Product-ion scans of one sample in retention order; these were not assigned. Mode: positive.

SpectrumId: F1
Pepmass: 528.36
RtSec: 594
msms:
- [305.364, 10]
- [347.133, 570]
- [347.957, 30]
- [365.177, 999]
- [366.230, 127]
- [404.768, 17]
- [437.147, 49]
- [467.147, 624]
- [468.176, 78]
- [509.206, 514]
- [510.257, 134]
- [511.344, 55]

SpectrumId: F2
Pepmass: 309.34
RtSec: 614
msms:
- [119.955, 999]
- [120.957, 114]
- [166.091, 28]
- [224.182, 31]
- [291.106, 363]
- [292.182, 27]

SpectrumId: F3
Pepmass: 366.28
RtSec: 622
msms:
- [172.091, 11]
- [184.975, 65]
- [202.976, 262]
- [260.273, 40]
- [275.140, 66]
- [305.158, 209]
- [312.233, 18]
- [321.947, 21]
- [334.091, 11]
- [335.207, 60]
- [344.267, 102]
- [345.070, 115]
- [347.030, 999]
- [348.142, 215]
- [349.128, 75]
- [350.227, 16]

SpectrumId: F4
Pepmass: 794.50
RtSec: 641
msms:
- [492.270, 219]
- [605.511, 169]
- [623.179, 999]
- [645.273, 10]
- [649.367, 150]
- [713.678, 30]
- [724.364, 11]
- [732.417, 380]
- [750.091, 12]
- [758.091, 11]
- [776.421, 479]
- [777.787, 54]
- [783.065, 104]
- [783.869, 26]

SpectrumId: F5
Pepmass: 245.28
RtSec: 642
msms:
- [128.997, 150]
- [142.900, 259]
- [145.101, 43]
- [147.056, 194]
- [151.013, 90]
- [158.986, 115]
- [161.051, 228]
- [171.070, 158]
- [185.059, 179]
- [187.104, 504]
- [189.025, 999]
- [190.080, 105]
- [199.143, 324]
- [201.077, 150]
- [202.140, 64]
- [203.141, 785]
- [204.127, 129]
- [209.167, 163]
- [217.124, 508]
- [218.086, 73]
- [227.095, 522]
- [228.132, 65]

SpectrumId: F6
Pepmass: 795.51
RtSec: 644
msms:
- [492.378, 176]
- [605.324, 111]
- [606.256, 40]
- [623.218, 999]
- [624.339, 454]
- [637.140, 19]
- [649.394, 120]
- [687.599, 20]
- [688.357, 31]
- [713.771, 16]
- [732.418, 178]
- [733.441, 61]
- [776.309, 571]
- [777.503, 175]
- [779.364, 10]
- [783.135, 17]

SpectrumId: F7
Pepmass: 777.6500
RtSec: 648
msms:
- [456.228, 428]
- [456.745, 222]
- [457.360, 281]
- [605.315, 999]
- [619.545, 32]
- [631.140, 69]
- [686.862, 55]
- [703.364, 29]
- [704.496, 54]
- [705.372, 106]
- [714.321, 62]
- [715.440, 168]
- [723.091, 27]
- [732.000, 26]
- [733.364, 28]
- [734.500, 60]
- [736.769, 65]
- [751.273, 29]
- [755.221, 67]
- [757.861, 75]
- [758.464, 523]
- [759.278, 312]

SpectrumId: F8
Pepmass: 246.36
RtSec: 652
msms:
- [143.054, 80]
- [145.084, 87]
- [147.019, 138]
- [151.046, 41]
- [161.038, 205]
- [171.135, 77]
- [182.044, 33]
- [185.150, 147]
- [187.145, 146]
- [187.993, 66]
- [189.097, 999]
- [190.196, 97]
- [199.128, 195]
- [201.046, 144]
- [202.091, 48]
- [203.132, 546]
- [203.996, 84]
- [209.143, 97]
- [217.140, 449]
- [227.120, 252]
- [228.118, 168]
- [229.227, 87]

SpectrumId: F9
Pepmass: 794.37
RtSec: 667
msms:
- [492.388, 212]
- [605.505, 258]
- [622.883, 164]
- [623.403, 999]
- [649.374, 118]
- [713.410, 34]
- [732.550, 364]
- [744.455, 19]
- [759.909, 16]
- [774.364, 25]
- [776.299, 611]
- [777.522, 39]
- [783.220, 45]
- [784.315, 44]

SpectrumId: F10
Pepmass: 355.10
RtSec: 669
msms:
- [266.951, 920]
- [268.056, 190]
- [268.984, 77]
- [284.871, 999]
- [285.929, 209]
- [336.272, 20]
- [337.125, 20]
- [339.095, 52]

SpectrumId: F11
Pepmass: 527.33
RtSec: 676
msms:
- [347.050, 485]
- [365.148, 999]
- [366.226, 65]
- [401.317, 38]
- [467.240, 245]
- [468.413, 37]
- [508.049, 35]
- [509.186, 401]
- [510.271, 66]

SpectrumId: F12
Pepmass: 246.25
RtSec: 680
msms:
- [147.091, 40]
- [158.963, 281]
- [161.018, 202]
- [171.137, 86]
- [175.046, 120]
- [177.182, 41]
- [185.135, 106]
- [186.044, 120]
- [187.063, 692]
- [189.080, 999]
- [199.187, 224]
- [200.131, 92]
- [201.146, 265]
- [203.096, 704]
- [217.135, 582]
- [227.095, 536]
- [228.148, 153]
- [228.953, 92]

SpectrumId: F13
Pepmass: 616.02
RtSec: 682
msms:
- [557.182, 999]
- [558.455, 185]
- [598.364, 45]
- [599.132, 312]

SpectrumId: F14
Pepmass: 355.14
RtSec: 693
msms:
- [266.926, 973]
- [268.010, 217]
- [268.953, 61]
- [284.838, 999]
- [285.929, 258]
- [339.171, 58]
- [340.126, 41]

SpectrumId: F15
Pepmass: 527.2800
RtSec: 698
msms:
- [347.132, 999]
- [365.216, 792]
- [467.209, 670]
- [468.091, 50]
- [509.247, 416]

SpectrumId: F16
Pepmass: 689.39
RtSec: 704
msms:
- [347.128, 413]
- [365.164, 570]
- [366.049, 47]
- [455.545, 17]
- [509.213, 895]
- [510.318, 83]
- [517.455, 20]
- [527.208, 999]
- [528.252, 180]
- [548.091, 19]
- [552.455, 19]
- [557.636, 20]
- [564.636, 17]
- [629.342, 679]
- [630.308, 56]
- [634.545, 17]
- [644.226, 38]
- [653.674, 70]
- [669.498, 38]
- [671.304, 467]
- [672.263, 118]

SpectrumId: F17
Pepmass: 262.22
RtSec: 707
msms:
- [86.000, 49]
- [172.000, 59]
- [202.000, 45]
- [205.978, 396]
- [207.240, 172]
- [217.143, 999]
- [217.961, 111]
- [219.144, 110]
- [231.950, 143]
- [234.045, 97]
- [235.041, 225]
- [244.058, 364]
- [245.042, 303]
- [246.273, 45]
- [249.182, 44]

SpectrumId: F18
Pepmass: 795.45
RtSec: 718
msms:
- [303.175, 25]
- [474.298, 35]
- [492.215, 236]
- [493.413, 52]
- [605.388, 139]
- [606.414, 57]
- [620.462, 13]
- [623.218, 999]
- [624.286, 311]
- [637.406, 36]
- [649.349, 80]
- [650.356, 19]
- [687.324, 14]
- [713.574, 49]
- [714.577, 20]
- [732.372, 208]
- [733.443, 129]
- [776.269, 466]
- [777.264, 194]
- [778.156, 14]

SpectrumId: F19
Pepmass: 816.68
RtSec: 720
msms:
- [496.441, 64]
- [497.457, 24]
- [498.420, 351]
- [499.402, 122]
- [514.318, 657]
- [515.376, 206]
- [529.449, 26]
- [537.417, 69]
- [538.385, 23]
- [553.384, 28]
- [555.421, 36]
- [627.467, 26]
- [628.590, 20]
- [645.395, 999]
- [646.384, 364]
- [710.577, 43]
- [724.394, 432]
- [725.526, 150]
- [771.494, 202]
- [772.547, 53]
- [798.396, 252]
- [799.545, 104]

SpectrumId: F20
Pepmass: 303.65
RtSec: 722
msms:
- [128.087, 28]
- [145.973, 227]
- [153.901, 351]
- [158.140, 15]
- [172.061, 883]
- [173.141, 56]
- [176.050, 15]
- [190.065, 118]
- [240.236, 17]
- [245.182, 10]
- [247.220, 18]
- [257.956, 31]
- [259.187, 29]
- [285.043, 999]
- [286.106, 254]
- [287.142, 16]

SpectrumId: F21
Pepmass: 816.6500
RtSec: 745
msms:
- [325.237, 59]
- [402.221, 22]
- [496.458, 96]
- [498.400, 421]
- [499.500, 84]
- [514.326, 667]
- [515.505, 185]
- [537.317, 26]
- [627.458, 26]
- [645.336, 999]
- [646.447, 389]
- [710.450, 47]
- [711.775, 19]
- [724.457, 547]
- [725.564, 163]
- [744.351, 35]
- [754.509, 23]
- [766.874, 21]
- [771.494, 193]
- [772.594, 23]
- [798.335, 232]
- [799.503, 88]

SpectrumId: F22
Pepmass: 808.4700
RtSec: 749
msms:
- [488.590, 43]
- [506.351, 267]
- [619.360, 250]
- [630.000, 13]
- [637.333, 999]
- [663.135, 48]
- [692.182, 14]
- [694.455, 16]
- [727.682, 35]
- [728.545, 13]
- [746.579, 183]
- [768.949, 47]
- [772.637, 25]
- [780.958, 41]
- [783.994, 76]
- [789.297, 218]
- [790.239, 515]

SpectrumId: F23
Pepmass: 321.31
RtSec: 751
msms:
- [154.160, 73]
- [172.046, 180]
- [187.818, 21]
- [194.047, 378]
- [195.041, 67]
- [258.095, 217]
- [275.112, 542]
- [276.225, 51]
- [292.091, 23]
- [302.005, 69]
- [303.133, 999]
- [304.195, 286]
- [312.097, 470]
- [313.228, 73]

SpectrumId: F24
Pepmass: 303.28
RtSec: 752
msms:
- [127.962, 64]
- [146.048, 196]
- [154.044, 343]
- [172.008, 773]
- [190.046, 90]
- [258.229, 57]
- [281.909, 29]
- [285.127, 999]
- [287.273, 28]
- [293.954, 58]

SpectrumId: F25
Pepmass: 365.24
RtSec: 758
msms:
- [185.046, 35]
- [202.973, 123]
- [275.047, 54]
- [305.071, 158]
- [344.182, 24]
- [347.192, 999]
- [348.155, 266]

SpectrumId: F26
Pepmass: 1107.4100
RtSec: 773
msms:
- [854.455, 37]
- [908.408, 115]
- [964.489, 411]
- [977.091, 44]
- [999.035, 427]
- [999.727, 36]
- [1024.000, 36]
- [1041.129, 197]
- [1049.650, 999]
- [1063.909, 41]
- [1087.091, 42]

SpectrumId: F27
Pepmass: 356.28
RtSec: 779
msms:
- [187.229, 12]
- [266.954, 999]
- [267.971, 282]
- [268.988, 208]
- [270.003, 20]
- [284.838, 958]
- [285.970, 274]
- [286.902, 210]
- [339.020, 103]
- [340.122, 27]

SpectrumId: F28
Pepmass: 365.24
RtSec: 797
msms:
- [184.987, 42]
- [203.071, 161]
- [275.160, 92]
- [305.118, 167]
- [347.095, 999]
- [348.188, 109]

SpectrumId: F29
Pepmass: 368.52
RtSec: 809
msms:
- [172.182, 24]
- [195.909, 24]
- [281.054, 186]
- [321.052, 64]
- [322.141, 63]
- [324.137, 56]
- [325.183, 137]
- [340.856, 141]
- [344.736, 999]
- [345.656, 520]
- [349.230, 179]
- [351.079, 162]
- [360.233, 175]
- [360.862, 70]

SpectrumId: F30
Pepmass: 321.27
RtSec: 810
msms:
- [146.001, 45]
- [154.023, 278]
- [172.055, 191]
- [175.999, 27]
- [193.993, 206]
- [194.867, 29]
- [258.065, 66]
- [259.088, 33]
- [263.273, 11]
- [275.149, 564]
- [276.095, 38]
- [292.681, 18]
- [302.209, 101]
- [303.076, 999]
- [304.154, 268]
- [312.085, 345]
- [312.789, 58]

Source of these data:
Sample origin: Streptomyces roseosporus NRRL 15998
Mass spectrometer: LTQ FT
This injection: method: flow-probe liquid microjunction sampling, LTQ FT, MS1; material: microbial culture
Title: 40 Microbial Strains Worldwide Real-Time Metabolomics Using Flow-Probe Raw Thermo Files
